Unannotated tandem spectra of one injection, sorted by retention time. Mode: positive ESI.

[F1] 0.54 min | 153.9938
m=142.979 h=11
m=142.018 h=19
m=140.975 h=14
m=123.010 h=10
m=121.998 h=15
m=111.019 h=13
m=110.008 h=10
m=108.991 h=23
m=104.996 h=10
m=101.975 h=13
m=97.007 h=100
m=80.002 h=10
m=79.019 h=28
m=78.995 h=22

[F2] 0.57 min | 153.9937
m=141.016 h=23
m=140.982 h=25
m=133.010 h=17
m=118.019 h=13
m=117.971 h=15
m=116.898 h=12
m=109.012 h=30
m=104.995 h=16
m=103.009 h=18
m=97.008 h=100
m=90.951 h=14
m=87.908 h=12
m=79.021 h=44
m=78.997 h=44

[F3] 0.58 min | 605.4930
m=575.485 h=20
m=546.486 h=9
m=545.991 h=22
m=545.487 h=83
m=536.486 h=15
m=489.487 h=7
m=321.929 h=6
m=188.969 h=17
m=173.944 h=7
m=170.958 h=100
m=155.934 h=19
m=152.949 h=57
m=150.955 h=11
m=137.925 h=7

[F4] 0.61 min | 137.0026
m=125.011 h=18
m=120.964 h=5
m=116.007 h=10
m=104.015 h=31
m=99.877 h=5
m=97.005 h=13
m=95.999 h=95
m=95.010 h=100
m=91.988 h=5
m=86.992 h=74
m=86.004 h=28
m=85.988 h=9
m=77.986 h=13
m=76.999 h=9

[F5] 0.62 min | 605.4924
m=575.496 h=13
m=566.490 h=9
m=565.961 h=10
m=545.992 h=24
m=545.490 h=98
m=247.933 h=11
m=188.971 h=13
m=171.961 h=9
m=170.959 h=100
m=168.964 h=13
m=155.934 h=22
m=153.946 h=10
m=152.948 h=47
m=137.925 h=13

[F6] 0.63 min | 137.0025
m=125.012 h=10
m=118.984 h=6
m=116.006 h=15
m=104.015 h=66
m=102.951 h=9
m=97.009 h=12
m=95.999 h=82
m=95.009 h=100
m=92.985 h=10
m=86.993 h=98
m=86.003 h=14
m=77.988 h=40
m=76.996 h=9
m=71.006 h=8

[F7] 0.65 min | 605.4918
m=575.489 h=14
m=566.485 h=17
m=546.489 h=7
m=545.988 h=22
m=545.489 h=100
m=536.493 h=8
m=489.484 h=8
m=188.970 h=15
m=173.943 h=9
m=170.958 h=93
m=168.963 h=11
m=155.936 h=14
m=152.947 h=47
m=137.922 h=10

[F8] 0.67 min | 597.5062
m=566.971 h=13
m=565.967 h=13
m=537.497 h=30
m=529.511 h=14
m=528.997 h=63
m=528.499 h=100
m=519.491 h=50
m=508.004 h=15
m=481.486 h=17
m=472.480 h=18
m=451.492 h=15
m=321.930 h=21
m=170.958 h=33
m=154.990 h=40

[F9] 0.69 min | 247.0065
m=189.916 h=7
m=187.003 h=57
m=186.930 h=34
m=171.902 h=23
m=168.991 h=29
m=168.918 h=20
m=159.008 h=100
m=153.896 h=8
m=143.983 h=38
m=143.013 h=54
m=140.997 h=20
m=125.002 h=20
m=108.915 h=8
m=90.902 h=12

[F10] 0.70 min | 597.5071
m=565.967 h=18
m=545.499 h=15
m=537.497 h=13
m=529.235 h=7
m=529.011 h=27
m=528.496 h=100
m=519.997 h=12
m=519.487 h=33
m=507.500 h=7
m=256.974 h=9
m=247.930 h=15
m=179.032 h=7
m=172.997 h=8
m=154.993 h=11

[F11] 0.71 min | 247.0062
m=189.919 h=15
m=187.002 h=49
m=186.929 h=38
m=171.905 h=25
m=168.993 h=34
m=168.918 h=16
m=159.008 h=100
m=153.894 h=19
m=143.983 h=38
m=143.013 h=32
m=140.998 h=16
m=125.972 h=7
m=125.002 h=20
m=90.904 h=10

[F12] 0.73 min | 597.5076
m=565.971 h=17
m=538.008 h=19
m=537.500 h=21
m=529.500 h=11
m=529.000 h=8
m=528.497 h=100
m=519.989 h=16
m=519.492 h=30
m=507.501 h=14
m=451.494 h=9
m=247.936 h=10
m=154.984 h=11
m=152.948 h=12
m=136.978 h=8

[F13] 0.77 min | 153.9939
m=141.021 h=30
m=141.003 h=16
m=140.979 h=22
m=119.013 h=26
m=109.012 h=18
m=108.988 h=21
m=102.011 h=22
m=101.013 h=18
m=99.980 h=19
m=97.007 h=100
m=79.023 h=28
m=78.997 h=65
m=74.978 h=19
m=72.933 h=30

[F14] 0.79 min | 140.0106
m=126.981 h=14
m=125.974 h=21
m=125.017 h=13
m=124.966 h=36
m=122.947 h=15
m=119.013 h=19
m=108.968 h=15
m=104.957 h=27
m=103.990 h=13
m=99.005 h=28
m=97.994 h=10
m=97.007 h=100
m=88.992 h=35
m=78.996 h=38

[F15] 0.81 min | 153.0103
m=140.979 h=23
m=138.997 h=9
m=123.009 h=27
m=119.027 h=8
m=118.016 h=14
m=110.020 h=10
m=108.992 h=20
m=104.994 h=13
m=101.015 h=36
m=97.009 h=100
m=90.977 h=9
m=88.995 h=22
m=79.018 h=11
m=78.995 h=12

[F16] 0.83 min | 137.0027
m=116.006 h=17
m=107.987 h=7
m=104.014 h=30
m=99.007 h=5
m=97.005 h=8
m=95.998 h=62
m=95.009 h=100
m=87.997 h=5
m=86.991 h=51
m=86.003 h=22
m=78.994 h=7
m=77.987 h=53
m=77.101 h=4

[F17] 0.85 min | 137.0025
m=125.011 h=5
m=120.962 h=4
m=109.989 h=6
m=104.014 h=51
m=97.001 h=12
m=95.999 h=56
m=95.009 h=100
m=87.999 h=17
m=86.993 h=80
m=86.003 h=40
m=80.016 h=4
m=77.986 h=13
m=76.997 h=7

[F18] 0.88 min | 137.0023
m=134.985 h=6
m=125.011 h=6
m=120.963 h=7
m=116.006 h=18
m=104.015 h=75
m=97.004 h=10
m=95.998 h=76
m=95.009 h=100
m=87.996 h=14
m=87.028 h=8
m=86.993 h=70
m=86.003 h=31
m=80.014 h=6
m=77.987 h=31

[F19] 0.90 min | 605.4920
m=575.487 h=31
m=546.489 h=22
m=545.991 h=25
m=545.487 h=84
m=536.482 h=21
m=321.933 h=10
m=247.935 h=13
m=188.971 h=21
m=175.985 h=7
m=173.946 h=12
m=170.959 h=100
m=155.933 h=36
m=152.949 h=69
m=137.924 h=11

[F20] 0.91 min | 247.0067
m=189.915 h=8
m=187.003 h=61
m=186.930 h=38
m=171.906 h=31
m=168.993 h=35
m=168.918 h=19
m=159.007 h=100
m=153.893 h=21
m=143.982 h=29
m=143.012 h=41
m=140.997 h=18
m=125.003 h=18
m=108.914 h=12
m=90.904 h=12

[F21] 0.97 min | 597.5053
m=565.952 h=9
m=545.981 h=7
m=545.482 h=8
m=537.491 h=22
m=528.993 h=9
m=528.496 h=100
m=519.486 h=30
m=507.500 h=10
m=498.497 h=14
m=451.988 h=12
m=442.482 h=10
m=395.488 h=20
m=247.935 h=10
m=154.988 h=21

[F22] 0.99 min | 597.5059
m=565.955 h=17
m=545.966 h=12
m=537.502 h=32
m=528.990 h=17
m=528.500 h=100
m=520.493 h=17
m=519.484 h=23
m=507.506 h=10
m=498.498 h=19
m=451.492 h=16
m=248.930 h=10
m=172.999 h=25
m=152.949 h=11
m=102.977 h=11

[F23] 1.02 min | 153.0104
m=141.992 h=14
m=141.015 h=29
m=140.980 h=47
m=132.016 h=12
m=123.009 h=41
m=118.019 h=54
m=110.020 h=24
m=109.011 h=27
m=104.994 h=24
m=104.957 h=19
m=101.014 h=61
m=97.008 h=100
m=90.978 h=19
m=78.996 h=60

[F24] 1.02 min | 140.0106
m=125.000 h=19
m=124.966 h=99
m=117.013 h=30
m=116.025 h=22
m=115.007 h=27
m=111.997 h=21
m=110.982 h=22
m=107.962 h=20
m=106.957 h=50
m=103.002 h=21
m=99.004 h=100
m=97.006 h=83
m=88.986 h=39
m=79.020 h=25

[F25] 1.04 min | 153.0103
m=141.991 h=8
m=141.015 h=15
m=140.982 h=11
m=138.951 h=6
m=123.008 h=17
m=118.013 h=8
m=110.018 h=13
m=109.009 h=6
m=104.994 h=12
m=101.015 h=24
m=97.006 h=100
m=79.017 h=7
m=78.995 h=35
m=72.936 h=6

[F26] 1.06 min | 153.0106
m=141.016 h=26
m=140.981 h=42
m=132.017 h=13
m=123.982 h=13
m=123.008 h=29
m=118.015 h=12
m=110.019 h=12
m=108.992 h=11
m=106.975 h=17
m=104.953 h=14
m=101.014 h=15
m=97.007 h=100
m=88.989 h=17
m=78.996 h=51

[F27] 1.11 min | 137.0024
m=120.965 h=7
m=116.004 h=6
m=104.015 h=60
m=97.002 h=8
m=95.998 h=44
m=95.009 h=100
m=90.949 h=6
m=87.926 h=5
m=86.992 h=56
m=86.003 h=23
m=77.986 h=32

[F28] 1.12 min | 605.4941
m=575.496 h=18
m=546.488 h=11
m=545.987 h=21
m=545.489 h=84
m=536.494 h=7
m=247.933 h=9
m=188.967 h=10
m=173.952 h=7
m=172.958 h=10
m=170.959 h=100
m=155.936 h=26
m=152.948 h=60
m=150.952 h=17
m=137.925 h=11

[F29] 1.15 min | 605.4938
m=575.492 h=28
m=566.489 h=13
m=565.966 h=11
m=545.992 h=17
m=545.953 h=16
m=545.490 h=100
m=536.480 h=18
m=247.935 h=11
m=188.968 h=24
m=173.943 h=13
m=170.958 h=91
m=155.934 h=27
m=152.948 h=47
m=137.925 h=12

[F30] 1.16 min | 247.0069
m=204.939 h=6
m=187.001 h=55
m=186.929 h=43
m=171.905 h=41
m=168.992 h=32
m=168.918 h=40
m=159.007 h=100
m=153.895 h=10
m=143.982 h=29
m=143.011 h=42
m=140.995 h=22
m=125.972 h=9
m=125.001 h=31
m=90.903 h=14

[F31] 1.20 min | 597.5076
m=537.497 h=17
m=528.998 h=9
m=528.968 h=9
m=528.495 h=100
m=519.487 h=26
m=507.493 h=13
m=451.489 h=25
m=441.880 h=8
m=172.996 h=13
m=170.956 h=13
m=155.938 h=8
m=154.988 h=14
m=152.949 h=9
m=136.977 h=10

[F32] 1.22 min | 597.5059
m=565.964 h=15
m=545.989 h=12
m=545.956 h=10
m=545.486 h=16
m=529.008 h=11
m=528.499 h=100
m=520.224 h=13
m=519.487 h=39
m=507.502 h=14
m=451.490 h=13
m=442.490 h=16
m=247.906 h=11
m=154.990 h=27
m=136.974 h=17

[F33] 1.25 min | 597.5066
m=565.968 h=7
m=545.962 h=7
m=537.505 h=15
m=529.503 h=16
m=528.996 h=20
m=528.495 h=100
m=519.989 h=9
m=519.490 h=26
m=507.500 h=10
m=498.506 h=8
m=433.938 h=9
m=173.000 h=9
m=170.959 h=17
m=154.985 h=5

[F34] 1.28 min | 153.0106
m=141.989 h=29
m=141.016 h=40
m=140.981 h=53
m=132.013 h=13
m=123.006 h=30
m=118.017 h=44
m=110.020 h=22
m=109.013 h=33
m=108.989 h=11
m=104.996 h=48
m=101.014 h=59
m=97.006 h=100
m=79.021 h=20
m=78.995 h=92

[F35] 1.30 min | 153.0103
m=141.989 h=28
m=141.015 h=21
m=140.981 h=15
m=139.000 h=16
m=132.014 h=10
m=123.009 h=26
m=118.017 h=17
m=110.021 h=13
m=109.012 h=13
m=108.991 h=20
m=101.016 h=12
m=97.008 h=100
m=79.021 h=10
m=78.996 h=49

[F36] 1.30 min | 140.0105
m=125.974 h=32
m=124.965 h=56
m=123.979 h=61
m=122.975 h=23
m=118.997 h=20
m=110.011 h=18
m=105.014 h=19
m=99.002 h=100
m=97.007 h=53
m=93.944 h=22
m=90.990 h=33
m=83.973 h=20
m=80.991 h=26
m=78.996 h=52

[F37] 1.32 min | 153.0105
m=141.988 h=18
m=141.016 h=24
m=140.980 h=46
m=123.005 h=29
m=118.017 h=23
m=110.021 h=12
m=109.010 h=28
m=108.989 h=20
m=104.994 h=15
m=97.008 h=100
m=90.982 h=22
m=88.990 h=13
m=79.019 h=14
m=78.995 h=56

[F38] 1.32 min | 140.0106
m=125.954 h=13
m=124.965 h=34
m=119.016 h=26
m=113.991 h=13
m=110.008 h=17
m=108.995 h=22
m=106.991 h=14
m=102.991 h=14
m=99.003 h=58
m=97.008 h=100
m=89.996 h=18
m=88.992 h=13
m=80.995 h=25
m=78.996 h=55

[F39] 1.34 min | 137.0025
m=134.927 h=4
m=118.946 h=6
m=116.010 h=13
m=106.993 h=4
m=104.016 h=26
m=97.004 h=6
m=95.999 h=100
m=95.010 h=96
m=87.996 h=9
m=86.993 h=81
m=86.003 h=49
m=77.987 h=22
m=77.971 h=9

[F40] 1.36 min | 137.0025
m=125.011 h=23
m=120.966 h=9
m=116.006 h=24
m=104.013 h=54
m=97.003 h=7
m=95.999 h=89
m=95.010 h=100
m=87.997 h=12
m=86.992 h=69
m=86.978 h=11
m=86.004 h=27
m=80.982 h=5
m=78.066 h=7
m=77.986 h=18

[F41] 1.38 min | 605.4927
m=575.491 h=16
m=565.960 h=10
m=545.981 h=21
m=545.486 h=87
m=321.926 h=7
m=247.932 h=7
m=188.971 h=12
m=173.945 h=11
m=171.963 h=8
m=170.957 h=100
m=168.964 h=8
m=155.937 h=19
m=152.947 h=55
m=137.924 h=17

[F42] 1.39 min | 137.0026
m=120.986 h=6
m=118.998 h=6
m=116.005 h=20
m=109.120 h=8
m=106.994 h=6
m=104.015 h=58
m=97.003 h=21
m=95.999 h=100
m=95.009 h=80
m=87.928 h=10
m=86.992 h=98
m=86.005 h=10
m=77.987 h=46
m=76.996 h=9

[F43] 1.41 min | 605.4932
m=575.493 h=11
m=566.487 h=15
m=546.495 h=16
m=545.989 h=34
m=545.487 h=100
m=544.493 h=10
m=536.485 h=13
m=188.968 h=17
m=173.947 h=14
m=172.956 h=14
m=170.958 h=98
m=155.937 h=17
m=152.950 h=72
m=150.953 h=14

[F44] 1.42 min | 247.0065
m=189.913 h=17
m=187.002 h=73
m=186.929 h=79
m=171.907 h=51
m=168.992 h=42
m=168.921 h=17
m=159.007 h=100
m=153.896 h=48
m=143.983 h=39
m=143.012 h=53
m=140.997 h=45
m=125.975 h=13
m=125.002 h=33
m=90.903 h=27

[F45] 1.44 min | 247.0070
m=189.915 h=20
m=187.004 h=67
m=186.928 h=57
m=171.907 h=37
m=168.993 h=29
m=168.918 h=18
m=159.007 h=100
m=153.895 h=36
m=143.983 h=48
m=143.012 h=64
m=140.996 h=27
m=126.926 h=11
m=125.001 h=29
m=99.004 h=12

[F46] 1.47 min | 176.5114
m=146.008 h=15
m=125.011 h=19
m=116.006 h=31
m=104.014 h=47
m=96.000 h=14
m=95.009 h=100
m=86.994 h=10
m=86.003 h=24
m=77.987 h=5
m=76.998 h=6

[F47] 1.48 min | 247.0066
m=189.917 h=12
m=187.002 h=60
m=186.930 h=63
m=171.904 h=38
m=168.992 h=36
m=168.919 h=25
m=159.006 h=100
m=153.894 h=27
m=143.983 h=23
m=143.013 h=43
m=140.997 h=24
m=125.976 h=11
m=125.002 h=19
m=90.903 h=12

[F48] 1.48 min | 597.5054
m=565.973 h=12
m=545.992 h=9
m=537.504 h=20
m=529.495 h=7
m=528.992 h=21
m=528.500 h=100
m=519.991 h=10
m=519.495 h=34
m=498.491 h=8
m=472.499 h=7
m=453.943 h=9
m=265.945 h=6
m=170.959 h=8
m=152.947 h=9

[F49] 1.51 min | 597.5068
m=566.949 h=12
m=565.965 h=14
m=537.505 h=21
m=529.006 h=16
m=528.495 h=100
m=519.713 h=12
m=519.503 h=30
m=507.516 h=12
m=498.504 h=13
m=451.493 h=12
m=395.485 h=9
m=330.964 h=10
m=172.996 h=22
m=170.957 h=13

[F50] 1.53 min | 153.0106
m=150.966 h=11
m=141.987 h=13
m=141.019 h=16
m=140.983 h=33
m=139.003 h=14
m=127.000 h=15
m=123.008 h=14
m=118.018 h=19
m=110.019 h=18
m=108.988 h=16
m=101.014 h=25
m=97.008 h=100
m=90.979 h=13
m=78.996 h=57

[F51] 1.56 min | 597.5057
m=537.492 h=26
m=529.498 h=14
m=529.002 h=26
m=528.499 h=100
m=520.000 h=10
m=519.492 h=30
m=507.506 h=9
m=498.484 h=9
m=433.945 h=7
m=395.477 h=8
m=172.997 h=11
m=170.959 h=15
m=154.986 h=23
m=136.975 h=14

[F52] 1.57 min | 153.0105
m=140.979 h=16
m=139.000 h=14
m=123.011 h=8
m=122.971 h=7
m=110.017 h=6
m=109.013 h=13
m=108.991 h=7
m=104.995 h=13
m=101.016 h=9
m=97.008 h=100
m=90.979 h=7
m=88.992 h=11
m=79.021 h=8
m=78.996 h=35

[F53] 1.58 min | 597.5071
m=565.966 h=11
m=545.991 h=14
m=545.958 h=13
m=537.483 h=8
m=528.993 h=17
m=528.496 h=100
m=519.499 h=15
m=507.483 h=10
m=498.492 h=12
m=451.482 h=11
m=395.483 h=12
m=247.928 h=7
m=136.972 h=11
m=95.003 h=8

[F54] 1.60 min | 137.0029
m=125.012 h=9
m=116.006 h=12
m=104.015 h=38
m=97.003 h=7
m=95.999 h=57
m=95.010 h=100
m=90.003 h=5
m=87.999 h=5
m=86.992 h=72
m=86.003 h=17
m=78.991 h=8
m=77.988 h=18

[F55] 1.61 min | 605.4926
m=575.490 h=12
m=565.965 h=14
m=546.482 h=13
m=545.993 h=23
m=545.490 h=65
m=536.480 h=9
m=433.942 h=9
m=188.969 h=18
m=173.946 h=12
m=170.958 h=100
m=168.961 h=25
m=155.935 h=19
m=152.948 h=70
m=137.924 h=9

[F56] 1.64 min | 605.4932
m=576.484 h=7
m=575.491 h=11
m=546.489 h=8
m=545.991 h=17
m=545.489 h=100
m=489.483 h=7
m=247.937 h=8
m=188.970 h=9
m=171.959 h=8
m=170.958 h=88
m=168.967 h=10
m=155.933 h=16
m=152.947 h=38
m=137.925 h=10

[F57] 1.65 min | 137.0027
m=125.010 h=6
m=116.007 h=9
m=104.014 h=52
m=97.002 h=16
m=95.999 h=73
m=95.010 h=100
m=87.997 h=19
m=86.992 h=92
m=86.085 h=4
m=86.003 h=16
m=78.994 h=5
m=77.987 h=35
m=76.998 h=14

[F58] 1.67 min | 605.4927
m=575.486 h=16
m=565.966 h=9
m=546.494 h=9
m=545.988 h=23
m=545.488 h=82
m=536.485 h=12
m=489.480 h=6
m=321.928 h=9
m=188.969 h=8
m=171.960 h=6
m=170.959 h=100
m=155.936 h=14
m=152.948 h=49
m=137.924 h=11

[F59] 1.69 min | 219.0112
m=219.012 h=15
m=201.001 h=7
m=159.008 h=100
m=158.957 h=19
m=145.988 h=5
m=145.966 h=4
m=143.985 h=36
m=140.998 h=23
m=122.985 h=4
m=99.001 h=7

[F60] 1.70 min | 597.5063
m=565.972 h=18
m=545.954 h=18
m=537.493 h=19
m=529.007 h=16
m=528.498 h=100
m=519.490 h=27
m=498.490 h=10
m=453.947 h=8
m=395.487 h=10
m=321.935 h=9
m=245.943 h=8
m=170.960 h=27
m=152.956 h=9
m=136.975 h=10

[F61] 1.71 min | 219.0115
m=219.011 h=12
m=159.009 h=100
m=158.961 h=11
m=145.969 h=8
m=143.982 h=18
m=141.990 h=8
m=141.028 h=6
m=140.997 h=16
m=139.006 h=10
m=122.983 h=9
m=107.048 h=6
m=99.004 h=17
m=98.003 h=6
m=97.007 h=8

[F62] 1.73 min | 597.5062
m=565.974 h=13
m=545.963 h=7
m=545.481 h=12
m=537.497 h=13
m=529.000 h=39
m=528.495 h=100
m=519.490 h=37
m=507.494 h=7
m=498.499 h=10
m=321.929 h=7
m=172.999 h=9
m=170.960 h=7
m=154.986 h=21
m=136.975 h=11

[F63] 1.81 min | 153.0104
m=141.017 h=50
m=140.981 h=25
m=139.003 h=9
m=123.008 h=23
m=114.005 h=9
m=110.019 h=28
m=109.014 h=16
m=104.993 h=19
m=104.959 h=13
m=101.014 h=32
m=97.008 h=100
m=92.010 h=15
m=79.018 h=12
m=78.996 h=38

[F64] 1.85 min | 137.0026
m=124.964 h=6
m=116.006 h=9
m=109.005 h=5
m=107.988 h=6
m=104.015 h=44
m=97.000 h=8
m=95.999 h=88
m=95.133 h=4
m=95.009 h=100
m=94.965 h=4
m=87.930 h=8
m=86.992 h=65
m=86.002 h=25
m=77.988 h=16

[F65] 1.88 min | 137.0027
m=116.005 h=9
m=104.015 h=69
m=99.007 h=7
m=97.007 h=5
m=95.998 h=90
m=95.009 h=100
m=87.998 h=6
m=87.927 h=5
m=87.020 h=4
m=86.993 h=83
m=86.003 h=20
m=77.988 h=25
m=74.972 h=5

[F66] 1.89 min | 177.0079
m=126.009 h=8
m=125.011 h=8
m=117.004 h=20
m=116.006 h=26
m=108.996 h=10
m=105.011 h=8
m=104.015 h=58
m=97.004 h=14
m=96.007 h=41
m=95.009 h=100
m=86.997 h=19
m=86.002 h=36
m=77.991 h=10
m=76.999 h=11

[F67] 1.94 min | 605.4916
m=575.489 h=12
m=566.473 h=17
m=565.956 h=10
m=546.484 h=11
m=545.979 h=20
m=545.490 h=71
m=536.490 h=12
m=454.938 h=9
m=188.969 h=17
m=173.947 h=9
m=170.959 h=100
m=155.936 h=26
m=152.948 h=67
m=95.013 h=9

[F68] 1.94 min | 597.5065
m=565.964 h=14
m=545.490 h=9
m=537.501 h=14
m=528.991 h=17
m=528.497 h=100
m=519.752 h=6
m=519.485 h=26
m=507.501 h=16
m=485.388 h=6
m=451.489 h=11
m=395.483 h=9
m=337.738 h=5
m=154.984 h=13
m=136.975 h=11

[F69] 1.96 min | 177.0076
m=147.006 h=7
m=125.012 h=5
m=117.999 h=7
m=117.006 h=8
m=116.006 h=17
m=108.995 h=4
m=105.011 h=11
m=104.015 h=51
m=97.005 h=8
m=96.007 h=25
m=95.009 h=100
m=86.997 h=14
m=86.003 h=19
m=76.998 h=4

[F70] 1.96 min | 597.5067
m=565.961 h=7
m=545.955 h=7
m=537.504 h=15
m=529.505 h=15
m=529.003 h=22
m=528.501 h=100
m=525.745 h=5
m=519.494 h=23
m=498.503 h=8
m=247.919 h=5
m=170.951 h=8
m=154.985 h=5
m=136.975 h=10
m=95.011 h=7

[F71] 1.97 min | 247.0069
m=187.003 h=58
m=186.929 h=63
m=171.904 h=46
m=168.994 h=39
m=168.919 h=40
m=159.008 h=100
m=153.895 h=25
m=143.984 h=31
m=143.012 h=50
m=140.997 h=18
m=125.974 h=7
m=125.003 h=19
m=109.979 h=8
m=90.903 h=15

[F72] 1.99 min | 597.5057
m=537.495 h=18
m=529.492 h=12
m=528.996 h=24
m=528.497 h=100
m=520.493 h=10
m=519.489 h=13
m=516.504 h=6
m=508.004 h=8
m=433.939 h=7
m=422.094 h=7
m=247.938 h=6
m=172.996 h=14
m=154.982 h=6
m=136.976 h=10

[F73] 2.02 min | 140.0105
m=129.968 h=9
m=127.995 h=5
m=124.965 h=23
m=123.997 h=5
m=117.012 h=13
m=101.005 h=6
m=99.000 h=48
m=97.989 h=10
m=97.007 h=100
m=88.992 h=7
m=80.991 h=13
m=79.022 h=11
m=78.996 h=28
m=76.959 h=14

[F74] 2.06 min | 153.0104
m=141.018 h=33
m=140.980 h=33
m=139.000 h=14
m=132.013 h=9
m=123.009 h=31
m=118.017 h=10
m=110.018 h=21
m=109.013 h=23
m=108.991 h=17
m=101.016 h=36
m=97.008 h=100
m=90.980 h=17
m=79.019 h=7
m=78.994 h=31

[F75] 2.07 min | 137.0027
m=120.965 h=15
m=116.006 h=17
m=108.994 h=7
m=108.013 h=13
m=105.996 h=8
m=104.016 h=54
m=100.981 h=6
m=96.999 h=10
m=96.000 h=97
m=95.009 h=100
m=87.922 h=7
m=86.992 h=92
m=86.004 h=38
m=77.987 h=50

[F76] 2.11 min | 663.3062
m=439.232 h=41
m=403.211 h=60
m=386.204 h=24
m=385.201 h=92
m=373.202 h=100
m=367.191 h=72
m=356.198 h=19
m=355.191 h=92
m=349.182 h=40
m=337.181 h=70
m=321.186 h=18
m=319.168 h=32
m=157.102 h=56
m=79.020 h=86

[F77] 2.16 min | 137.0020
m=125.010 h=14
m=116.006 h=8
m=104.017 h=40
m=97.006 h=6
m=95.998 h=58
m=95.009 h=100
m=90.007 h=5
m=87.995 h=4
m=86.992 h=76
m=86.107 h=4
m=86.002 h=27
m=77.986 h=33
m=76.996 h=9

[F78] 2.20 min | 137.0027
m=125.011 h=11
m=116.005 h=21
m=104.015 h=50
m=102.952 h=8
m=102.000 h=6
m=97.007 h=17
m=95.998 h=59
m=95.009 h=100
m=87.994 h=5
m=87.920 h=5
m=86.992 h=76
m=86.003 h=22
m=77.987 h=28
m=76.998 h=5

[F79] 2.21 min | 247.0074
m=189.918 h=18
m=187.004 h=76
m=186.928 h=94
m=171.905 h=66
m=168.992 h=61
m=168.919 h=36
m=159.007 h=100
m=153.895 h=39
m=143.985 h=62
m=143.012 h=76
m=140.997 h=40
m=125.002 h=35
m=99.003 h=14
m=90.903 h=25

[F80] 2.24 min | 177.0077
m=147.007 h=9
m=125.011 h=11
m=118.002 h=6
m=117.005 h=9
m=116.006 h=20
m=108.996 h=6
m=105.014 h=12
m=104.015 h=37
m=97.003 h=6
m=96.006 h=28
m=95.009 h=100
m=87.997 h=7
m=86.993 h=13
m=86.003 h=24

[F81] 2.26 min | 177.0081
m=147.008 h=10
m=126.009 h=9
m=118.002 h=11
m=117.005 h=15
m=116.006 h=23
m=107.001 h=7
m=105.012 h=11
m=104.014 h=39
m=97.004 h=13
m=96.006 h=24
m=95.009 h=100
m=88.001 h=7
m=86.997 h=10
m=86.003 h=30

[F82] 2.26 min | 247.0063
m=189.915 h=21
m=187.003 h=80
m=186.930 h=52
m=171.904 h=48
m=168.992 h=38
m=168.917 h=18
m=159.007 h=100
m=153.896 h=20
m=143.985 h=44
m=143.012 h=61
m=140.998 h=19
m=125.002 h=26
m=99.006 h=13
m=90.902 h=22

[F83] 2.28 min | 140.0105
m=137.955 h=13
m=124.963 h=28
m=122.969 h=32
m=119.015 h=23
m=117.012 h=32
m=110.984 h=14
m=110.010 h=14
m=107.964 h=13
m=101.992 h=14
m=99.004 h=100
m=97.007 h=96
m=88.990 h=27
m=78.996 h=33
m=78.958 h=13

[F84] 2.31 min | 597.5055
m=565.971 h=9
m=537.499 h=23
m=528.996 h=35
m=528.498 h=100
m=520.009 h=14
m=519.496 h=21
m=507.499 h=12
m=451.484 h=10
m=404.474 h=6
m=341.933 h=6
m=248.920 h=6
m=170.961 h=12
m=154.987 h=9
m=95.011 h=7

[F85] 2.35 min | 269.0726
m=191.055 h=24
m=171.007 h=27
m=163.955 h=24
m=155.088 h=24
m=152.989 h=31
m=146.946 h=37
m=134.977 h=23
m=125.011 h=29
m=116.006 h=38
m=115.007 h=25
m=104.013 h=28
m=95.008 h=54
m=86.003 h=25
m=79.020 h=100

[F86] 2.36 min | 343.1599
m=229.128 h=10
m=211.113 h=8
m=204.967 h=14
m=201.155 h=6
m=184.120 h=6
m=183.119 h=18
m=173.100 h=7
m=168.098 h=6
m=142.952 h=23
m=142.076 h=7
m=117.068 h=10
m=105.039 h=11
m=93.071 h=7
m=79.020 h=100

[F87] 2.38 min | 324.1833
m=324.182 h=25
m=247.008 h=14
m=246.930 h=23
m=229.124 h=20
m=189.915 h=19
m=187.001 h=15
m=186.928 h=100
m=185.929 h=17
m=171.906 h=52
m=168.919 h=54
m=168.093 h=15
m=159.008 h=58
m=155.086 h=21
m=128.987 h=14

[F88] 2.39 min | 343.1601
m=264.974 h=29
m=229.128 h=22
m=204.955 h=23
m=191.240 h=13
m=187.000 h=13
m=186.940 h=25
m=183.119 h=100
m=183.094 h=14
m=176.968 h=12
m=168.092 h=31
m=157.104 h=24
m=142.952 h=46
m=141.069 h=17
m=79.020 h=98

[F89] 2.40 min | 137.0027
m=117.000 h=5
m=116.006 h=28
m=104.014 h=45
m=103.990 h=4
m=97.003 h=11
m=95.999 h=88
m=95.009 h=100
m=87.998 h=11
m=86.992 h=87
m=86.002 h=36
m=79.020 h=6
m=78.994 h=11
m=77.987 h=46
m=77.000 h=5

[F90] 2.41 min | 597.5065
m=565.964 h=19
m=545.959 h=13
m=537.505 h=21
m=529.000 h=55
m=528.494 h=100
m=519.491 h=81
m=507.494 h=27
m=498.499 h=12
m=451.496 h=15
m=442.489 h=19
m=173.002 h=17
m=154.984 h=19
m=136.973 h=16
m=95.012 h=10

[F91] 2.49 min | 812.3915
m=548.258 h=19
m=321.102 h=100
m=305.133 h=13
m=303.091 h=51
m=287.126 h=18
m=285.079 h=19
m=259.099 h=16
m=237.029 h=16
m=229.122 h=29
m=189.092 h=18
m=183.117 h=37
m=175.077 h=20
m=151.075 h=30
m=137.061 h=24

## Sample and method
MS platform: Maxis II HD Bruker q-TOF
Run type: standard
Data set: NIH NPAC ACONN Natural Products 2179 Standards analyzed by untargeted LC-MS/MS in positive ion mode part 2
